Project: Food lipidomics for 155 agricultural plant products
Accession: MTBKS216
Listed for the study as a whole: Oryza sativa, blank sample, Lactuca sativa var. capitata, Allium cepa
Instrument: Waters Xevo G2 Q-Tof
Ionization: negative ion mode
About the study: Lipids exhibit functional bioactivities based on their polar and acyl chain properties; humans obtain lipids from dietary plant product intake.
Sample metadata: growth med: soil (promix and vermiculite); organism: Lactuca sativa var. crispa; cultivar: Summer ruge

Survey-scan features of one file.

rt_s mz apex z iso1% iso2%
155 691.437 2.2e2 - - -
155 219.855 2.0e2 - - -
155 142.880 1.8e2 - - -
155 106.043 1.5e2 - - -
155 852.523 4.0e2 - - -
155 696.467 4.0e2 - - -
155 123.055 1.9e2 - - -
155 798.489 1.7e2 - - -
156 694.463 6.3e2 - - -
156 772.490 2.2e2 - - -
156 750.444 1.8e2 - - -
156 121.043 3.5e2 - - -
156 805.504 2.7e2 - - -
156 843.494 2.6e2 - - -
156 865.496 2.0e2 - - -
156 695.470 6.2e2 - - -
156 746.457 5.1e2 - - -
156 653.418 2.5e2 - - -
156 867.497 2.2e2 - - -
157 882.449 5.0e2 - - -
157 714.449 1.8e2 - - -
157 849.506 2.8e2 - - -
158 671.471 5.3e2 - - -
158 854.494 3.1e2 - - -
158 144.879 2.4e2 - - -
158 124.052 2.4e2 - - -
158 661.433 2.4e2 - - -
159 127.053 1.8e2 - - -
159 697.484 1.8e2 - - -
159 852.504 4.4e2 - - -
159 636.414 1.7e2 - - -
160 195.811 6.5e2 - - -
160 883.438 3.5e2 - - -
160 221.853 1.9e2 - - -
160 257.822 1.6e2 - - -
160 280.232 5.8e2 - - -
160 322.716 2.2e2 - - -
160 199.806 5.6e2 - - -
160 1050.547 2.7e2 - - -
160 842.497 2.5e2 - - -
160 201.803 1.9e2 - - -
160 874.510 1.8e2 - - -
161 141.871 2.0e2 - - -
161 672.468 1.9e2 - - -
161 1014.563 5.2e2 - - -
161 221.840 2.7e2 - - -
161 164.834 1.7e2 - - -
161 142.883 1.6e2 - - -
161 1049.540 1.5e2 - - -
161 255.821 1.5e2 - - -
161 990.547 2.2e2 - - -
161 162.843 3.1e2 - - -
161 949.563 1.9e2 - - -
162 732.457 6.7e2 - - -
162 951.568 5.5e2 - - -
162 987.538 5.5e2 1 56 -
162 144.883 2.9e2 - - -
162 996.558 3.2e2 - - -
162 952.591 2.9e2 - - -
162 1030.585 1.7e2 - - -
162 852.516 1.7e2 - - -
162 645.416 6.0e2 - - -
162 635.384 2.7e2 - - -
162 968.558 6.2e2 1 20 -
162 219.842 4.6e2 - - -
162 1014.580 4.0e2 1 69 -
162 187.860 3.4e2 - - -
162 1004.553 3.0e2 1 74 -
162 843.483 2.5e2 - - -
163 967.552 6.2e2 - - -
163 985.526 2.8e2 - - -
163 693.445 3.0e2 - - -
163 1003.540 2.6e2 - - -
163 1065.545 2.2e2 - - -
163 769.457 5.5e2 - - -
163 221.841 4.3e2 - - -
163 999.585 3.7e2 - - -
163 989.541 2.7e2 - - -
163 322.715 2.3e2 - - -
163 733.456 2.3e2 - - -
163 752.452 4.2e2 - - -
163 106.038 2.7e2 - - -
164 134.036 1.8e2 - - -
164 669.450 4.4e2 - - -
164 849.519 5.6e2 - - -
165 695.457 5.8e2 - - -
165 693.452 4.2e2 - - -
165 160.844 3.6e2 - - -
165 645.425 3.0e2 - - -
165 995.559 2.0e2 - - -
165 829.475 2.6e2 - - -
165 671.473 4.7e2 1 31 -
165 987.561 2.2e2 - - -
165 144.880 2.2e2 - - -
165 758.467 2.0e2 - - -
165 1049.522 1.6e2 - - -
166 832.499 2.7e2 - - -
166 840.505 2.3e2 - - -
166 900.520 1.6e2 - - -
166 180.921 1.6e2 - - -
166 847.488 2.1e2 - - -
166 849.529 6.2e2 - - -
166 858.440 6.2e2 - - -
166 886.540 4.2e2 1 78 -
166 773.472 3.4e2 - - -
166 488.108 1.5e2 - - -
167 731.468 2.0e2 - - -
167 839.530 2.8e2 - - -
167 828.484 2.7e2 - - -
167 755.451 2.0e2 - - -
167 818.438 1.6e2 - - -
167 257.824 1.6e2 - - -
168 829.461 4.4e2 - - -
168 322.719 2.4e2 - - -
168 132.867 2.1e2 - - -
168 164.839 1.6e2 - - -
168 838.507 3.6e2 - - -
168 136.053 2.3e2 - - -
168 757.454 2.3e2 - - -
168 859.463 2.1e2 - - -
169 695.466 5.1e2 - - -
169 697.474 2.0e2 - - -
170 199.802 3.7e2 - - -
170 137.011 2.4e2 - - -
170 255.822 2.9e2 - - -
170 918.568 1.8e2 - - -
170 197.811 6.9e2 - - -
171 142.881 2.3e2 - - -
171 747.464 2.2e2 - - -
171 827.514 1.9e2 - - -
171 694.444 1.8e2 - - -
171 787.499 5.1e2 - - -
171 836.529 1.7e2 - - -
171 690.435 5.7e2 - - -
171 106.040 2.0e2 - - -
172 107.026 2.1e2 - - -
172 219.848 6.2e2 - - -
172 693.454 5.3e2 - - -
172 998.573 3.2e2 - - -
172 669.446 2.4e2 - - -
172 752.444 1.5e2 - - -
172 180.839 6.1e2 - - -
172 786.499 5.3e2 - - -
172 838.522 4.5e2 - - -
172 745.466 4.3e2 1 54 -
172 664.449 3.5e2 - - -
172 839.537 2.8e2 - - -
173 759.475 2.9e2 - - -
173 944.588 2.3e2 - - -
173 221.844 3.8e2 - - -
173 999.588 1.6e2 - - -
173 829.493 3.2e2 - - -
173 858.535 2.8e2 - - -
173 762.252 2.5e2 - - -
173 696.476 2.2e2 - - -
174 672.462 2.8e2 - - -
174 829.536 2.6e2 - - -
174 791.417 2.8e2 - - -
174 854.505 1.8e2 - - -
174 255.823 2.1e2 - - -
174 859.552 1.9e2 - - -
175 862.544 3.5e2 - - -
175 137.011 2.6e2 - - -
175 142.883 2.1e2 - - -
175 194.082 1.7e2 - - -
175 670.455 1.6e2 - - -
175 745.470 1.5e2 - - -
175 831.499 4.0e2 - - -
175 828.508 2.6e2 - - -
175 888.490 1.9e2 - - -
175 728.449 4.4e2 - - -
175 841.550 4.0e2 - - -
175 790.525 5.1e2 - - -
176 998.569 3.2e2 - - -
176 868.509 3.1e2 1 72 -
176 810.453 2.0e2 - - -
176 322.709 2.0e2 - - -
176 829.510 3.4e2 - - -
176 760.472 3.0e2 - - -
176 834.507 5.6e2 - - -
176 187.863 1.9e2 - - -
176 850.517 4.3e2 - - -
176 872.451 3.2e2 - - -
176 672.482 2.3e2 - - -
177 845.521 3.4e2 - - -
177 790.511 6.1e2 - - -
177 887.482 5.9e2 - - -
177 788.499 3.3e2 - - -
177 757.466 2.8e2 - - -
177 877.540 1.6e2 - - -
177 513.304 1.6e2 - - -
177 854.524 3.4e2 - - -
177 824.479 2.9e2 - - -
177 811.499 2.4e2 - - -
177 257.824 2.5e2 - - -
177 874.523 2.2e2 - - -
178 856.538 5.3e2 - - -
178 869.525 2.3e2 - - -
178 888.482 3.6e2 - - -
178 812.516 2.1e2 - - -
